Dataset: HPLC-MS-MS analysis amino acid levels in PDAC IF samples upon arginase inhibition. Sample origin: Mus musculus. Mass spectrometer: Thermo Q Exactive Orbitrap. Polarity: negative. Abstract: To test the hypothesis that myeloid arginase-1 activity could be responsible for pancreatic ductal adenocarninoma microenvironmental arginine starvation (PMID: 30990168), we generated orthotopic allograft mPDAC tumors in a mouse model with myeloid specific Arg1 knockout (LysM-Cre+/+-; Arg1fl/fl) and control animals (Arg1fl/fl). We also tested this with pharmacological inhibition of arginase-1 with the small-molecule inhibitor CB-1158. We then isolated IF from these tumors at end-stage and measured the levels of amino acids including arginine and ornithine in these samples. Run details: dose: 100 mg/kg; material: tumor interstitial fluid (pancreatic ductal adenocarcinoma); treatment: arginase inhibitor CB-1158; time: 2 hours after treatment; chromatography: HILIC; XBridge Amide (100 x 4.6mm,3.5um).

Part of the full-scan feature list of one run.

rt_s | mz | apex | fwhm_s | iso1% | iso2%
400 | 210.961 | 5.7e4 | 7 | - | -
400 | 193.024 | 2.5e4 | 16 | - | -
401 | 136.028 | 3.7e5 | 10 | - | -
401 | 192.990 | 1.6e5 | 9 | - | -
401 | 321.148 | 9.1e4 | 10 | - | -
401 | 185.043 | 5.9e4 | 6 | - | -
401 | 119.025 | 3.0e4 | 28 | - | -
403 | 120.038 | 1.8e5 | 411 | - | -
403 | 134.989 | 6.3e4 | 9 | - | -
403 | 266.922 | 5.5e4 | 7 | - | -
403 | 164.058 | 3.8e4 | 7 | - | -
404 | 96.970 | 6.4e5 | 9 | - | -
404 | 171.008 | 6.1e5 | 7 | - | -
404 | 173.006 | 4.1e5 | 6 | - | -
404 | 160.842 | 3.5e5 | 6 | - | -
404 | 245.007 | 3.3e5 | 7 | - | -
404 | 162.839 | 3.1e5 | 6 | - | -
404 | 165.019 | 1.8e5 | 6 | - | -
404 | 257.819 | 1.5e5 | 4 | - | -
404 | 168.858 | 1.5e5 | 6 | - | -
404 | 150.887 | 1.3e5 | 4 | - | -
404 | 166.861 | 1.3e5 | 6 | - | -
404 | 164.072 | 1.2e5 | 45 | - | -
404 | 178.018 | 1.2e5 | 11 | - | -
404 | 152.884 | 1.1e5 | 6 | - | -
404 | 119.947 | 1.0e5 | 6 | - | -
404 | 255.822 | 1.0e5 | 6 | - | -
404 | 247.004 | 8.8e4 | 7 | - | -
404 | 215.015 | 7.8e4 | 7 | - | -
404 | 214.997 | 7.1e4 | 9 | - | -
404 | 86.000 | 6.1e4 | 29 | - | -
404 | 61.020 | 6.1e4 | 19 | - | -
404 | 316.723 | 5.4e4 | 6 | - | -
404 | 186.114 | 5.2e4 | 9 | - | -
404 | 138.890 | 4.7e4 | 4 | - | -
404 | 227.355 | 4.4e4 | 7 | - | -
404 | 149.061 | 3.9e4 | 20 | - | -
404 | 115.059 | 3.8e4 | 96 | - | -
404 | 174.041 | 3.1e4 | 9 | - | -
404 | 167.035 | 3.0e4 | 12 | - | -
